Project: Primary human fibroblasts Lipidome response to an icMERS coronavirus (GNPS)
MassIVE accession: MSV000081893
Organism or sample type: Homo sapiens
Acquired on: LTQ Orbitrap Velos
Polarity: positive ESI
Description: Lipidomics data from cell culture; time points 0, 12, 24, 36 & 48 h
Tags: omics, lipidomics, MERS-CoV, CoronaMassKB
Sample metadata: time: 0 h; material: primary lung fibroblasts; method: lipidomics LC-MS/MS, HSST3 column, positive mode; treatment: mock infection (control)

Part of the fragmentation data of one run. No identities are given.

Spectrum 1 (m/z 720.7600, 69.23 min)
[95.0853, 3]; [97.1008, 5]; [109.1009, 4]; [111.1166, 4]; [123.1165, 3]
[137.1324, 2]; [155.1166, 3]; [184.0728, 100]; [268.3005, 2]; [607.6567, 2]
[648.6345, 2]; [702.7492, 9]

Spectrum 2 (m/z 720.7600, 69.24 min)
[184.1117, 7]; [311.2293, 6]; [325.3491, 6]; [353.3585, 6]; [395.4449, 5]
[579.6222, 6]; [647.7466, 5]; [662.8392, 8]; [667.7830, 5]; [685.8369, 33]
[688.8816, 5]; [701.9270, 16]; [702.8757, 53]; [703.8096, 100]

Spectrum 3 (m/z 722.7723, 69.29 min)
[359.3716, 2]; [364.3878, 3]; [646.6422, 4]; [647.7390, 11]; [659.9730, 3]
[662.8068, 4]; [663.6750, 4]; [664.6599, 2]; [669.8387, 14]; [686.8883, 4]
[687.8298, 45]; [703.9747, 9]; [704.9459, 48]; [705.8337, 100]

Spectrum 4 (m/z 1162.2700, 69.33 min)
[563.6320, 2]; [580.6375, 49]; [581.6404, 100]; [582.6442, 50]

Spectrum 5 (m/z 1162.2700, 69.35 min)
[580.8541, 54]; [581.7629, 100]; [582.6626, 48]; [583.4186, 3]

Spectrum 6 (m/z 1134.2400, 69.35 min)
[296.3302, 5]; [297.3343, 3]; [552.6069, 52]; [553.6099, 96]; [554.6131, 48]
[580.6380, 47]; [581.6408, 100]; [582.6447, 51]

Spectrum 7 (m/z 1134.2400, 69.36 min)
[552.7070, 47]; [553.6990, 91]; [554.6703, 43]; [580.7701, 49]; [581.7205, 100]
[582.6802, 56]

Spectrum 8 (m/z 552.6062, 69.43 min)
[297.3650, 6]; [300.3628, 5]; [534.7336, 100]; [535.7366, 27]

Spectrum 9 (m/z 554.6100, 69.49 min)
[296.3306, 19]; [297.3339, 26]; [298.3371, 4]; [300.3254, 2]; [301.3288, 3]
[535.6000, 12]; [536.6036, 5]; [554.6133, 100]

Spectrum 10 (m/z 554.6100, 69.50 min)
[535.8187, 100]; [536.7745, 9]

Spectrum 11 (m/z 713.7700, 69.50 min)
[132.1378, 17]; [133.1410, 6]; [580.6358, 6]; [581.6403, 39]; [582.6441, 100]
[713.7612, 31]

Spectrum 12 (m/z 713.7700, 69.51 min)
[580.7871, 13]; [581.7710, 77]; [582.7200, 100]; [583.5129, 4]; [695.7892, 5]

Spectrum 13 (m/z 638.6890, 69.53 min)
[283.3384, 11]; [311.3000, 13]; [328.3706, 11]; [329.4091, 14]; [356.4305, 19]
[357.3949, 20]; [550.6768, 10]; [578.7303, 8]; [580.4547, 6]; [582.3502, 8]
[592.6972, 11]; [619.8010, 29]; [620.7377, 100]; [621.7133, 21]

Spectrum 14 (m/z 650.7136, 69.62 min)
[139.0733, 3]; [153.0602, 3]; [295.3024, 13]; [300.3005, 7]; [310.3669, 25]
[323.3223, 12]; [326.3436, 2]; [352.3758, 2]; [356.4224, 8]; [370.4217, 5]
[398.4027, 7]; [632.1080, 5]; [632.8921, 26]; [633.7410, 100]

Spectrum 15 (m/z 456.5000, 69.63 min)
[101.8882, 2]; [103.9050, 3]; [221.7418, 2]; [283.3201, 3]; [300.3246, 23]
[301.3283, 100]; [302.3313, 81]; [312.3541, 3]; [329.3596, 10]; [330.3619, 12]
[352.0188, 3]; [398.7702, 3]; [411.4346, 2]

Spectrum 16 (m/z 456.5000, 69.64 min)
[300.3597, 28]; [301.3323, 100]; [302.3039, 95]; [302.9164, 4]; [329.3492, 4]
[330.3532, 5]; [438.3253, 2]

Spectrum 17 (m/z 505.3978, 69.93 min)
[151.1651, 7]; [221.0746, 5]; [253.1887, 7]; [283.0784, 11]; [351.4130, 7]
[407.4459, 9]; [416.2662, 5]; [445.4764, 11]; [447.3706, 11]; [459.5444, 6]
[469.3616, 5]; [486.4962, 8]; [487.5125, 100]; [488.4630, 16]

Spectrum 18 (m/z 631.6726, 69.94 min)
[151.1171, 9]; [351.4203, 9]; [379.4475, 11]; [393.4582, 12]; [407.4511, 9]
[421.4851, 10]; [449.5193, 11]; [505.6112, 14]; [519.5511, 12]; [547.6789, 14]
[561.7489, 10]; [575.7514, 9]; [613.7050, 100]; [614.6571, 9]

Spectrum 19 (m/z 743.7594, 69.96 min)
[309.3197, 6]; [323.3858, 6]; [351.2701, 7]; [365.3882, 6]; [379.3785, 6]
[393.4260, 6]; [407.5002, 7]; [491.5256, 6]; [519.6183, 8]; [655.7335, 6]
[685.7662, 7]; [707.8135, 10]; [725.8441, 100]; [726.8606, 6]

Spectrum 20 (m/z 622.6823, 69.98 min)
[267.2679, 9]; [282.3073, 18]; [298.3141, 17]; [300.3409, 84]; [310.3520, 5]
[323.3298, 12]; [328.4008, 7]; [338.4035, 27]; [354.4341, 28]; [356.3978, 100]
[357.1617, 7]; [426.4636, 9]; [604.7152, 34]; [605.6876, 12]

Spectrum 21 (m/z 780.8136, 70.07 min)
[389.3700, 10]; [392.2909, 31]; [420.4076, 12]; [639.6945, 16]; [709.9520, 10]
[715.8813, 17]; [721.6713, 27]; [722.6509, 15]; [724.8318, 11]; [727.9210, 15]
[745.7383, 39]; [762.0183, 19]; [762.8300, 100]; [763.8029, 37]

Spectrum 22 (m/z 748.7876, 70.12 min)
[95.0852, 3]; [97.1008, 3]; [109.1009, 3]; [123.1164, 4]; [130.0860, 2]
[184.0727, 100]; [185.0764, 3]; [385.2734, 2]; [674.7504, 4]; [730.7779, 3]

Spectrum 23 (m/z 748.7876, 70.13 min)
[184.0641, 6]; [364.3564, 5]; [385.3532, 2]; [424.4942, 2]; [607.6923, 3]
[674.8687, 5]; [695.8668, 10]; [712.8611, 6]; [713.8589, 100]; [714.8645, 2]
[730.0166, 2]; [730.9058, 23]; [731.8544, 28]

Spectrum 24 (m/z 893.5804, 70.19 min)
[339.9867, 11]; [501.6062, 70]; [519.5648, 100]; [580.7244, 5]; [623.6569, 3]
[636.6122, 3]; [637.6772, 4]; [833.9198, 3]; [834.7751, 2]; [836.9410, 3]
[837.8435, 4]; [875.0054, 11]; [875.9188, 27]; [876.7406, 11]

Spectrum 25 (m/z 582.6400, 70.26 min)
[563.8793, 100]; [564.8192, 6]

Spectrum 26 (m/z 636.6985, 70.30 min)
[282.3381, 12]; [324.3850, 6]; [328.4064, 11]; [590.7601, 6]; [604.7712, 5]
[618.8210, 100]; [619.6954, 14]

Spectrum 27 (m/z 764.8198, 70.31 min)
[184.0503, 3]; [579.6752, 4]; [623.5805, 16]; [667.8594, 3]; [688.9634, 3]
[689.8735, 5]; [692.8817, 3]; [706.8274, 6]; [708.8248, 3]; [711.8856, 11]
[728.8108, 6]; [729.8655, 39]; [746.8682, 100]; [747.8687, 81]

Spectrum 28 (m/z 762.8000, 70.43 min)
[184.0727, 100]; [185.0763, 12]; [186.0771, 4]

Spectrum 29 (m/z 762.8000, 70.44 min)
[184.0529, 76]; [185.0692, 8]; [577.6740, 27]; [649.7980, 9]; [702.8330, 10]
[704.8843, 8]; [706.8673, 7]; [726.8783, 7]; [727.8601, 55]; [728.9095, 8]
[730.8131, 9]; [744.0444, 15]; [744.8640, 100]; [745.8192, 99]

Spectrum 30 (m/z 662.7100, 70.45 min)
[284.3060, 23]; [326.3752, 7]; [340.3710, 100]; [341.0919, 5]; [356.4426, 17]
[626.7099, 2]; [627.8304, 3]; [644.6591, 13]; [645.7459, 19]

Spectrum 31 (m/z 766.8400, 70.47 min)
[625.5836, 14]; [708.7753, 3]; [711.7056, 4]; [730.9240, 9]; [731.8641, 13]
[748.8912, 100]; [749.7009, 17]

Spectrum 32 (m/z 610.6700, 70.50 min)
[591.9732, 100]; [593.0339, 3]

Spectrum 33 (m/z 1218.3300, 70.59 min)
[296.3303, 11]; [297.3335, 12]; [298.3372, 3]; [352.3922, 9]; [353.3962, 10]
[354.3990, 4]; [590.6605, 2]; [591.6615, 7]; [592.6644, 7]; [608.6688, 36]
[609.6725, 100]; [610.6758, 95]; [611.6794, 29]

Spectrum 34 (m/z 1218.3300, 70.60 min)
[609.1112, 68]; [609.8955, 100]; [610.7618, 49]

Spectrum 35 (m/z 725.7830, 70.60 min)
[118.1225, 9]; [132.1381, 3]; [296.3305, 2]; [352.3930, 2]; [580.6386, 3]
[594.6543, 13]; [595.6585, 2]; [608.6688, 100]; [609.6735, 21]

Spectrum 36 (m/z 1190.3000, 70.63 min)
[296.3300, 3]; [352.3927, 2]; [580.6375, 53]; [581.6404, 100]; [582.6441, 46]
[608.6680, 48]; [609.6719, 99]; [610.6755, 52]

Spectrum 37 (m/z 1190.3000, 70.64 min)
[580.7791, 48]; [581.7568, 91]; [582.7352, 47]; [608.8145, 48]; [609.7914, 100]
[610.7457, 55]; [611.4466, 3]

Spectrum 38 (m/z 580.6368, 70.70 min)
[562.7943, 100]; [563.7791, 44]

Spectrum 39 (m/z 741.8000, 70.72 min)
[132.1380, 17]; [133.1412, 6]; [592.6644, 2]; [608.6697, 5]; [609.6727, 36]
[610.6759, 100]

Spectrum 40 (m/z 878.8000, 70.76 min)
[550.6699, 5]; [551.6024, 5]; [576.7275, 4]; [577.6895, 32]; [578.6439, 98]
[579.6035, 100]; [603.6386, 10]; [604.6480, 39]; [605.6141, 48]; [606.6106, 8]
[607.6233, 8]; [633.6754, 4]; [861.0809, 4]; [861.8792, 31]

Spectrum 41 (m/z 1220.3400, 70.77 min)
[353.3953, 2]; [608.6687, 17]; [609.6716, 69]; [610.6751, 100]; [611.6784, 67]
[612.6818, 17]

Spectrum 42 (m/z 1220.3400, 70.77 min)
[608.7966, 18]; [609.8303, 71]; [610.7888, 100]; [611.7554, 71]; [612.7452, 17]

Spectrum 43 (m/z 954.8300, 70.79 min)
[578.5890, 5]; [604.6111, 6]; [605.6451, 12]; [606.6205, 23]; [607.6368, 19]
[652.6172, 14]; [653.6094, 17]; [654.6224, 17]; [655.6211, 16]; [680.7544, 4]
[681.6656, 5]; [919.8992, 6]; [937.0891, 39]; [937.9175, 100]

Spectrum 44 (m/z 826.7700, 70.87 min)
[523.5878, 3]; [524.5885, 13]; [525.5750, 12]; [551.6525, 25]; [552.6507, 89]
[553.5922, 100]; [554.3457, 5]; [580.6675, 8]; [581.6450, 12]; [809.0076, 3]

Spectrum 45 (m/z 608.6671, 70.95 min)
[296.3675, 22]; [590.8123, 100]; [591.8011, 31]

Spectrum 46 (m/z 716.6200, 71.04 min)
[369.3753, 51]; [370.4146, 100]; [371.4005, 66]; [392.4777, 5]; [518.6930, 3]
[575.6913, 8]; [602.8505, 3]; [631.6949, 3]; [656.8357, 3]; [658.8292, 4]
[686.9196, 4]; [697.8682, 21]; [698.8228, 37]; [699.7622, 44]

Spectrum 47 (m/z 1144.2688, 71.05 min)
[536.6685, 50]; [608.8348, 13]; [642.8055, 13]; [861.8488, 17]; [891.6426, 81]
[892.7260, 84]; [910.4489, 24]; [917.9603, 17]; [951.9816, 18]; [1084.1101, 17]
[1088.2046, 16]; [1112.2501, 13]; [1126.2328, 100]; [1127.1523, 48]

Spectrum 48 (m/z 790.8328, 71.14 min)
[109.1009, 3]; [111.1168, 2]; [123.1166, 3]; [124.9997, 3]; [184.0728, 100]
[185.0764, 19]; [186.0774, 6]; [649.5069, 3]; [716.7965, 3]; [772.8454, 2]

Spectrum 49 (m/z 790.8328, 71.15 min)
[184.1241, 4]; [605.7067, 26]; [649.6936, 3]; [697.8470, 2]; [716.9108, 5]
[737.8795, 10]; [755.0447, 3]; [755.9055, 100]; [771.9272, 4]; [772.9445, 17]
[773.8954, 28]

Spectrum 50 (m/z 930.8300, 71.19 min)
[605.6891, 9]; [606.7214, 17]; [607.6691, 15]; [628.6992, 19]; [629.6843, 26]
[630.6940, 18]; [631.6971, 20]; [632.7002, 6]; [633.7167, 7]; [656.6991, 6]
[657.7085, 9]; [895.9696, 15]; [913.0555, 15]; [913.9573, 100]

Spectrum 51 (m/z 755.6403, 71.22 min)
[191.2354, 2]; [488.5106, 6]; [489.5578, 4]; [608.7643, 9]; [609.7984, 57]
[610.7813, 100]; [611.5938, 3]; [614.7045, 2]; [624.8352, 4]; [697.7997, 2]
[736.9943, 6]; [737.9167, 40]; [738.9437, 2]

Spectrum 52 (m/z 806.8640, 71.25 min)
[109.1006, 4]; [123.1162, 3]; [149.0594, 3]; [184.0725, 100]; [185.0761, 5]
[217.1217, 4]; [246.1828, 3]; [262.1721, 2]; [343.0705, 2]; [437.1436, 17]
[438.1466, 17]; [640.6700, 15]; [788.8480, 7]

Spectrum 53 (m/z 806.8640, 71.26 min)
[184.0955, 15]; [437.2184, 14]; [438.2768, 8]; [640.7703, 21]; [734.8794, 6]
[746.6113, 7]; [747.7473, 8]; [748.8970, 7]; [753.9900, 9]; [770.7736, 8]
[771.9390, 36]; [774.9290, 6]; [788.9194, 100]; [789.9415, 73]

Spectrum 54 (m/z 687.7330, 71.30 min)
[432.3104, 12]; [435.5200, 12]; [477.5597, 13]; [505.5939, 11]; [519.6268, 13]
[533.7632, 12]; [547.6158, 11]; [575.6744, 12]; [589.7148, 11]; [603.7479, 14]
[617.6957, 13]; [631.7659, 15]; [660.8420, 14]; [669.7817, 100]

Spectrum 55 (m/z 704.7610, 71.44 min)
[184.0215, 13]; [284.2659, 50]; [326.3491, 13]; [340.3340, 63]; [380.3944, 12]
[579.4290, 12]; [644.9265, 8]; [668.9138, 9]; [669.8283, 18]; [673.8055, 11]
[674.8746, 8]; [685.9706, 15]; [686.8353, 76]; [687.7978, 100]

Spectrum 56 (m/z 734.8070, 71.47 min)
[167.1798, 2]; [169.1635, 3]; [184.0736, 9]; [356.4336, 4]; [367.2081, 5]
[370.4323, 3]; [408.4940, 2]; [409.4787, 4]; [410.4546, 3]; [646.8685, 2]
[650.8326, 2]; [715.9171, 43]; [717.0125, 46]; [717.8723, 100]

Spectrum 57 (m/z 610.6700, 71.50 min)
[591.9525, 100]; [592.9621, 6]

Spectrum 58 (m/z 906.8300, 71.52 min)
[577.6652, 19]; [578.6345, 31]; [579.6272, 30]; [603.6735, 12]; [604.6848, 43]
[605.6625, 72]; [606.6527, 94]; [607.6351, 100]; [632.6798, 18]; [633.6652, 27]
[635.7522, 9]; [661.6873, 11]; [889.1023, 8]; [889.9482, 35]

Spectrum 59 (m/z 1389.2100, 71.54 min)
[737.7706, 44]; [762.8052, 83]; [764.7474, 75]; [765.9007, 39]; [766.8622, 77]
[777.9465, 31]; [780.9119, 31]; [781.8468, 26]; [788.7034, 29]; [806.8683, 34]
[1329.2509, 29]; [1353.7218, 26]; [1370.5431, 35]; [1371.4852, 100]

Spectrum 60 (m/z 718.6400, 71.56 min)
[284.2569, 3]; [351.3506, 5]; [369.3449, 43]; [370.3525, 100]; [371.3525, 57]
[577.7035, 13]; [699.8916, 6]; [700.7898, 11]; [701.6825, 28]
